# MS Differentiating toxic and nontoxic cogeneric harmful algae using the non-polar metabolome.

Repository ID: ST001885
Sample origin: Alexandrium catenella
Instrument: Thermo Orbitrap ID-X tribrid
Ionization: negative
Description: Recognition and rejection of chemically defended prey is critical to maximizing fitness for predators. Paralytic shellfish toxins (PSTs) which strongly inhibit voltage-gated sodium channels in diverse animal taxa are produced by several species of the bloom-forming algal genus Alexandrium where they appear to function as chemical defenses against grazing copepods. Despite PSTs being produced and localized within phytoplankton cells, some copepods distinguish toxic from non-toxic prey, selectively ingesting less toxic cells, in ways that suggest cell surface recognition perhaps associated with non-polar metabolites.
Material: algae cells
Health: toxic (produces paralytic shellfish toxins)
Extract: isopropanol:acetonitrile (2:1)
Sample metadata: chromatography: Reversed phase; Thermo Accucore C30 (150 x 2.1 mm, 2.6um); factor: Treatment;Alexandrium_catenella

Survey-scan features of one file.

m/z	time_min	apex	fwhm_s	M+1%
674.886	6.65	2.5e5	4	86
695.547	6.65	2.5e5	3	55
1202.652	6.65	2.4e5	4	98
983.540	6.65	1.7e5	6	64
170.833	6.65	1.6e5	2	-
423.007	6.65	1.4e5	15	-
1719.975	6.65	1.4e5	2	-
713.557	6.65	1.3e5	3	-
1281.832	6.65	1.3e5	3	-
1149.763	6.65	1.3e5	3	-
1025.731	6.65	1.3e5	3	74
969.524	6.65	9.7e4	6	78
1038.627	6.65	9.5e4	3	-
435.007	6.65	9.0e4	29	-
587.013	6.65	8.6e4	73	-
825.662	6.65	2.1e5	4	63
987.715	6.65	2.0e5	9	91
979.729	6.65	1.5e5	5	62
1005.597	6.65	1.3e5	3	-
997.735	6.65	1.3e5	6	-
1079.760	6.65	9.9e4	5	-
1256.809	6.66	3.3e5	3	80
1100.750	6.66	3.2e5	4	49
1073.731	6.66	3.1e5	3	77
1079.714	6.66	2.4e5	4	36
879.492	6.66	2.0e5	3	72
1028.606	6.66	1.9e5	3	61
231.932	6.66	1.6e5	6	-
947.663	6.66	1.4e5	7	-
1268.841	6.66	9.1e4	3	-
197.808	6.67	3.5e5	4	-
1151.778	6.67	1.5e5	3	71
978.726	6.67	1.5e5	4	-
721.563	6.67	1.0e5	2	-
195.811	6.68	1.9e5	4	-
1049.731	6.68	1.5e5	3	82
901.678	6.68	1.1e5	3	-
811.464	6.68	8.4e4	7	-
1469.368	6.69	4.0e5	3	135
975.682	6.69	3.8e5	3	57
1098.792	6.69	1.1e5	5	-
1476.828	6.69	1.0e5	3	-
173.436	6.69	9.4e4	11	-
1163.752	6.69	9.3e4	4	-
463.023	6.69	8.6e4	22	-
647.014	6.69	8.5e4	3	-
997.757	6.70	1.3e5	3	87
1123.804	6.70	1.0e5	4	93
1023.773	6.71	2.2e5	3	58
1987.436	6.71	1.8e5	2	100
1002.706	6.71	1.1e5	9	-
971.720	6.72	1.4e5	7	68
946.692	6.73	4.4e5	4	55
1053.742	6.73	9.9e4	6	-
497.025	6.73	9.7e4	10	-
1013.731	6.74	4.6e5	10	67
1021.736	6.74	4.4e5	4	76
705.576	6.74	4.2e5	3	46
899.662	6.74	1.0e5	4	59
975.694	6.74	1.0e5	4	67
1093.778	6.74	9.8e4	3	-
1092.695	6.74	8.7e4	3	70
1003.713	6.75	3.8e5	3	54
997.736	6.75	3.2e5	10	81
1047.752	6.75	2.6e5	3	71
1029.537	6.75	1.7e5	3	71
401.005	6.75	9.0e4	13	-
1104.744	6.75	8.7e4	6	-
901.549	6.76	3.7e5	3	54
903.636	6.76	2.8e5	3	65
856.689	6.76	1.3e5	3	-
709.031	6.76	8.5e4	9	-
861.683	6.77	3.6e5	3	57
720.371	6.77	2.6e5	3	38
1143.734	6.77	1.2e5	2	58
403.001	6.77	8.4e4	33	-
1101.761	6.77	5.1e5	3	87
1091.480	6.77	9.5e4	4	77
1543.386	6.78	3.3e5	3	131
939.715	6.78	2.8e5	5	53
593.082	6.78	9.8e4	2	-
965.730	6.79	4.8e5	6	60
1001.710	6.79	3.1e5	7	69
959.642	6.79	1.6e5	3	78
953.709	6.80	1.3e5	4	-
1234.909	6.80	1.1e5	4	73
975.715	6.81	1.1e5	4	62
925.570	6.82	1.2e5	3	63
958.737	6.82	9.9e4	3	96
1193.750	6.83	5.0e5	4	75
231.932	6.83	2.4e5	8	-
1157.752	6.83	1.6e5	3	61
921.704	6.83	1.5e5	3	-
1234.857	6.83	1.5e5	4	74
922.708	6.83	1.4e5	3	-
481.463	6.83	1.2e5	9	-
1026.754	6.83	1.1e5	4	86
1409.894	6.83	8.8e4	2	63
1403.917	6.83	8.6e4	3	100
803.677	6.83	8.4e4	2	-
947.720	6.84	3.3e5	4	57
717.713	6.84	3.1e5	3	59
1020.608	6.84	2.6e5	3	82
977.709	6.84	2.3e5	6	57
1372.910	6.84	1.5e5	3	95
1625.101	6.84	1.4e5	3	80
815.575	6.84	1.3e5	2	-
509.495	6.84	1.3e5	5	-
967.725	6.84	1.3e5	4	87
991.746	6.84	1.2e5	5	99
1219.765	6.84	9.7e4	3	81
523.511	6.84	9.6e4	21	-
684.547	6.85	4.7e5	3	-
1119.734	6.85	1.7e5	3	80
711.559	6.85	1.7e5	3	-
805.657	6.85	1.4e5	2	65
1093.718	6.85	1.1e5	3	53
1417.933	6.85	9.9e4	3	-
399.009	6.85	9.4e4	10	-
1197.826	6.85	8.8e4	3	89
607.578	6.86	4.6e5	3	44
1220.894	6.86	2.3e5	3	77
1183.768	6.86	1.4e5	3	78
173.435	6.86	1.1e5	17	-
294.179	6.86	8.4e4	23	-
1177.793	6.87	5.2e5	4	74
1617.404	6.87	3.2e5	3	124
917.652	6.87	2.7e5	4	62
1191.783	6.87	1.7e5	4	64
1171.732	6.87	1.3e5	3	84
1067.777	6.87	9.5e4	2	-
1222.857	6.88	2.7e5	4	77
1129.760	6.88	2.7e5	3	83
926.723	6.88	8.5e4	4	-
1006.757	6.89	2.4e5	4	56
1077.762	6.89	4.4e5	6	71
1003.713	6.89	3.4e5	4	54
931.668	6.89	1.6e5	4	42
1030.734	6.89	1.2e5	8	-
1415.996	6.89	9.9e4	4	87
1106.789	6.90	2.5e5	4	70
853.693	6.91	1.1e5	6	73
1103.778	6.91	8.9e4	3	92
1091.480	6.91	8.6e4	4	92
1278.845	6.92	1.4e5	3	81
593.082	6.92	1.3e5	9	-
915.730	6.92	9.1e4	3	73
728.641	6.93	2.8e5	4	56
869.559	6.93	1.8e5	4	67
1691.424	6.93	1.6e5	3	153
753.583	6.93	1.4e5	3	52
1051.804	6.93	1.3e5	4	84
1031.745	6.93	1.2e5	2	73
919.640	6.93	1.1e5	2	65
293.176	6.94	3.8e5	24	-
927.694	6.94	3.7e5	5	68
1304.861	6.94	2.6e5	3	72
1435.854	6.94	1.2e5	3	92
1079.757	6.94	8.8e4	4	72
1011.571	6.95	2.0e5	3	62
159.975	6.95	9.9e4	3	-
1563.992	6.95	9.2e4	8	129
451.039	6.95	9.0e4	36	-
1097.788	6.95	8.7e4	3	-
943.681	6.96	9.7e4	7	-
495.479	6.97	1.5e5	7	-
405.071	6.97	1.3e5	14	-
979.725	6.97	8.9e4	16	-
1262.940	6.98	5.1e5	4	101
884.720	6.98	2.3e5	3	56
997.736	6.98	1.3e5	9	-
337.029	6.98	9.9e4	7	-
1314.993	6.98	8.4e4	4	85
248.961	6.99	2.5e5	5	-
1431.948	6.99	1.1e5	3	105
980.728	6.99	9.3e4	14	-
1135.768	7.00	1.1e5	3	60
521.138	7.00	1.0e5	22	-
1073.836	7.00	9.6e4	6	59
767.599	7.01	4.7e5	3	52
1765.443	7.01	1.4e5	3	133
944.735	7.01	1.3e5	3	51
967.746	7.02	3.7e5	3	55
1537.900	7.02	2.4e5	3	92
1029.762	7.02	1.5e5	3	47
1054.785	7.02	1.0e5	2	71
919.668	7.02	2.4e5	4	71
665.620	7.02	1.6e5	3	-
1019.778	7.02	9.9e4	3	-
748.403	7.03	2.0e5	3	38
1121.750	7.03	1.6e5	3	71
712.646	7.03	8.8e4	4	60
945.683	7.04	3.5e5	4	68
1185.783	7.04	3.5e5	4	95
981.741	7.04	1.9e5	4	74
1244.951	7.04	1.3e5	4	87
1147.765	7.05	4.7e5	4	74
1379.896	7.05	2.9e5	4	85
975.751	7.05	2.2e5	4	57
1696.152	7.05	1.2e5	3	95
